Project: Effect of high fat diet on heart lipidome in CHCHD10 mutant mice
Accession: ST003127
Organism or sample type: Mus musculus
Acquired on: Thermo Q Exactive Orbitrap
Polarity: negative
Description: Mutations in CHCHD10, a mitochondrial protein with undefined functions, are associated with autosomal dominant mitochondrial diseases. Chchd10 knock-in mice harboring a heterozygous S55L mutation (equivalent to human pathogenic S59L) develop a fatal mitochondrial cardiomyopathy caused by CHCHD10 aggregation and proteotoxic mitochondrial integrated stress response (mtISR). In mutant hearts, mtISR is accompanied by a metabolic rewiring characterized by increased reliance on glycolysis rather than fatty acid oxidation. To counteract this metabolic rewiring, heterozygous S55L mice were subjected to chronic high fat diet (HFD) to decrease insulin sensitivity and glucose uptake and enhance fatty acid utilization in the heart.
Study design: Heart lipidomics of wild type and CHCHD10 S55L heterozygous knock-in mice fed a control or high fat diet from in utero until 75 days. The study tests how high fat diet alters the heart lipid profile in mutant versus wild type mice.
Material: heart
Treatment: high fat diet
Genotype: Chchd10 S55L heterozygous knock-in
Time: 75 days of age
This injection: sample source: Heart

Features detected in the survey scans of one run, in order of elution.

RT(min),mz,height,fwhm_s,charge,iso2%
5.21,718.2890,1.7e5,8,1,-
5.21,673.3084,1.2e5,8,-,-
5.21,672.2077,1.0e5,9,-,-
5.21,624.2019,9.9e4,8,1,-
5.21,665.2062,9.3e4,15,-,-
5.21,676.2266,7.9e4,8,-,-
5.21,236.1052,7.8e4,6,-,-
5.21,1199.6476,7.3e4,13,1,-
5.21,872.4520,6.5e4,8,-,-
5.21,632.3566,6.5e4,8,-,-
5.21,703.2973,5.7e4,6,-,-
5.23,640.3025,6.0e5,8,1,4
5.23,609.2568,5.8e5,8,1,4
5.23,578.3019,3.7e5,7,1,35
5.23,1131.6628,3.1e5,7,1,39
5.23,654.2366,2.6e5,8,1,-
5.23,1135.5981,2.4e5,7,1,-
5.23,672.2919,2.0e5,8,-,-
5.23,327.1801,1.6e5,13,-,-
5.23,850.4705,1.6e5,7,1,-
5.23,327.2329,1.4e5,7,1,-
5.23,868.5175,1.2e5,8,1,-
5.23,736.2615,1.2e5,9,1,-
5.23,1155.6627,1.1e5,8,1,-
5.23,1165.5867,1.1e5,7,-,-
5.23,734.2613,1.0e5,7,-,-
5.23,733.2584,9.7e4,8,-,-
5.23,670.2083,7.9e4,7,-,-
5.23,712.2238,7.1e4,9,-,-
5.23,1152.5854,6.5e4,7,-,-
5.23,1183.6357,6.0e4,6,-,-
5.23,1187.5691,5.9e4,5,-,-
5.23,711.2119,5.8e4,6,-,-
5.23,1203.5847,5.8e4,7,1,-
5.23,676.3477,5.5e4,8,-,-
5.25,660.2532,2.8e5,8,1,-
5.25,1071.5458,2.7e5,7,1,27
5.25,608.2390,2.2e5,8,-,-
5.25,708.2895,1.5e5,10,1,-
5.25,722.2238,1.2e5,9,-,-
5.25,646.2879,8.5e4,7,-,-
5.25,728.2412,8.2e4,7,-,-
5.25,702.3113,5.7e4,7,-,-
5.25,231.0871,5.6e4,5,-,-
5.25,792.2935,5.3e4,9,-,-
5.27,293.1766,3.4e5,31,1,-
5.27,582.2366,1.2e5,9,1,-
5.27,625.2307,8.4e4,8,-,-
5.27,319.2275,8.4e4,6,-,-
5.27,669.2013,8.4e4,6,-,-
5.27,740.2799,6.9e4,9,-,-
5.27,714.2786,6.2e4,9,-,-
5.27,738.1977,5.8e4,7,-,-
5.31,1107.6635,3.3e5,10,1,16
5.31,343.2277,2.5e5,8,1,-
5.31,1175.6503,9.7e4,6,-,-
5.33,538.3150,6.4e5,13,1,7
5.33,241.1809,2.5e5,8,1,-
5.33,684.2897,2.3e5,9,1,-
5.33,710.2612,2.2e5,7,1,93
5.33,279.2327,1.2e5,10,1,-
5.33,701.2798,6.6e4,22,-,-
5.33,309.1705,6.0e4,8,-,-
5.33,830.5021,5.3e4,6,-,-
5.35,1151.6506,3.8e5,6,1,26
5.35,700.3058,3.8e5,9,1,-
5.35,648.2922,3.8e5,8,-,-
5.35,694.2890,3.1e5,8,1,-
5.35,533.2884,3.0e5,8,1,-
5.35,1100.6530,2.5e5,6,1,-
5.35,486.3435,1.7e5,14,1,-
5.35,1135.6330,1.5e5,6,-,-
5.35,608.3574,1.4e5,8,1,-
5.35,762.2763,1.3e5,9,-,-
5.35,768.2930,1.1e5,6,-,-
5.35,1168.6361,1.0e5,5,-,-
5.35,1219.6392,1.0e5,6,-,-
5.35,751.2642,8.9e4,9,-,-
5.35,778.2487,7.9e4,7,-,-
5.35,564.6836,7.2e4,5,-,-
5.37,297.2433,2.5e5,16,1,-
5.37,649.3107,2.0e5,8,1,-
5.37,844.5170,1.9e5,8,1,-
5.37,608.3208,1.4e5,8,-,-
5.37,709.2540,1.3e5,9,-,-
5.37,716.2801,1.3e5,9,-,-
5.37,1073.6328,1.2e5,6,-,-
5.37,1133.6772,1.2e5,6,-,-
5.37,717.2945,8.4e4,8,-,-
5.37,565.2739,7.8e4,7,-,-
5.37,1203.6214,7.7e4,5,-,-
5.37,652.3474,7.4e4,6,-,-
5.39,557.2878,3.5e5,7,1,-
5.39,1111.5980,1.4e5,12,1,-
5.39,1128.5870,6.9e4,8,-,-
5.39,362.8753,6.7e4,10,-,-
5.39,604.3219,6.1e4,5,-,-
5.41,1087.5978,2.5e5,6,1,-
5.41,1069.6245,1.2e5,6,-,-
5.41,654.3411,1.1e5,6,-,-
5.41,554.3236,8.9e4,5,-,-
5.41,631.3369,8.7e4,7,-,-
5.41,666.3173,5.9e4,5,-,-
5.41,1103.5706,5.6e4,7,-,-
5.41,826.4708,5.4e4,5,-,-
5.43,585.2566,4.8e5,9,1,-
5.43,1001.5644,3.7e5,7,1,-
5.43,598.2560,3.2e5,7,1,-
5.43,1025.5637,2.7e5,7,1,22
5.43,596.3342,2.5e5,7,1,-
5.43,1023.5461,2.3e5,6,1,-
5.43,303.2330,1.6e5,6,-,-
5.43,682.3337,1.1e5,7,1,-
5.43,1047.5460,1.0e5,6,-,-
5.43,616.3259,9.3e4,6,-,-
5.43,648.2086,7.2e4,7,-,-
5.43,1104.5846,7.1e4,8,-,-
5.43,503.3164,6.8e4,6,-,-
5.43,600.2033,6.6e4,7,-,-
5.45,450.2627,4.6e5,8,1,-
5.45,636.2534,2.6e5,7,1,-
5.45,433.2360,1.9e5,10,1,-
5.45,620.2369,1.8e5,7,-,-
5.45,584.2386,1.8e5,7,-,-
5.45,630.2364,1.6e5,7,1,-
5.45,558.2376,1.1e5,7,-,-
5.45,653.2434,6.1e4,6,-,-
5.46,645.2018,6.8e4,5,-,-
5.46,620.2613,6.4e4,5,-,-
5.46,601.2293,5.3e4,6,-,-
5.48,367.2157,2.0e5,8,-,-
5.50,267.1966,2.5e5,8,1,-
5.52,566.3133,1.0e5,7,-,-
5.52,560.2387,9.8e4,9,-,-
5.52,637.3299,8.4e4,10,1,-
5.52,236.1053,7.6e4,23,-,-
5.52,221.1545,7.3e4,8,-,-
5.54,561.2564,3.5e5,8,1,-
5.54,838.5608,3.2e5,6,1,-
5.54,387.2153,3.2e5,7,1,-
5.54,301.2173,2.9e5,6,1,-
5.54,1151.6507,2.3e5,7,1,-
5.54,617.3064,1.9e5,9,1,-
5.54,953.5651,1.9e5,6,1,-
5.54,977.5641,1.8e5,7,1,-
5.54,649.3104,1.8e5,10,1,-
5.54,622.2873,1.4e5,10,1,-
5.54,606.2361,1.4e5,8,-,-
5.54,279.2327,1.3e5,8,-,-
5.54,460.1562,1.3e5,6,1,-
5.54,906.5478,1.1e5,5,-,-
5.54,695.2929,9.0e4,7,-,-
5.54,999.5455,8.4e4,7,-,-
5.54,404.2055,7.7e4,6,-,-
5.54,844.5168,7.2e4,9,-,-
5.54,639.2780,6.9e4,8,-,-
5.54,613.2569,6.9e4,7,-,-
5.54,298.1563,6.4e4,17,-,-
5.54,497.1678,5.8e4,7,-,-
5.54,690.2760,5.6e4,13,-,-
5.54,678.3109,5.5e4,12,-,-
5.56,415.2254,1.9e5,7,1,-
5.56,1063.5990,1.8e5,6,1,-
5.56,555.3054,1.6e5,9,-,-
5.56,712.2618,1.4e5,7,-,-
5.56,1045.6248,1.4e5,7,-,-
5.56,709.2534,1.4e5,8,-,-
5.56,594.2815,1.1e5,9,1,-
5.56,1100.6537,1.1e5,7,1,-
5.56,975.5452,7.9e4,6,-,-
5.56,323.2591,7.6e4,10,-,-
5.56,1266.9843,7.6e4,49,-,-
5.56,355.2046,7.2e4,6,-,-
5.56,1219.6373,7.0e4,5,-,-
5.56,1135.6323,6.7e4,6,-,-
5.56,512.3591,6.6e4,9,-,-
5.56,575.2578,6.5e4,8,-,-
5.56,576.2031,5.5e4,6,-,-
5.58,483.2728,3.9e5,6,1,-
5.58,464.1502,2.2e5,5,-,-
5.58,411.2420,1.5e5,7,-,-
5.58,630.3421,1.2e5,7,-,-
5.58,608.3203,7.2e4,7,-,-
5.58,444.0927,6.2e4,6,-,-
5.58,409.2364,5.7e4,3,-,-
5.60,830.5923,9.7e4,3,-,-
5.60,496.2686,6.2e4,7,-,-
5.60,784.2675,5.8e4,7,-,-
5.62,528.2733,5.1e5,7,1,-
5.62,526.3149,2.4e5,7,1,-
5.62,858.5325,1.2e5,7,1,-
5.62,455.2685,8.8e4,6,-,-
5.64,520.2698,8.8e4,7,1,-
5.66,407.1874,1.8e5,12,1,-
5.66,424.1778,1.5e5,19,1,-
5.66,726.3218,8.6e4,9,1,-
5.68,362.2372,4.9e5,7,1,-
5.68,623.3201,1.8e5,9,1,-
5.68,559.3042,1.1e5,7,1,-
5.68,530.3239,8.7e4,6,-,-
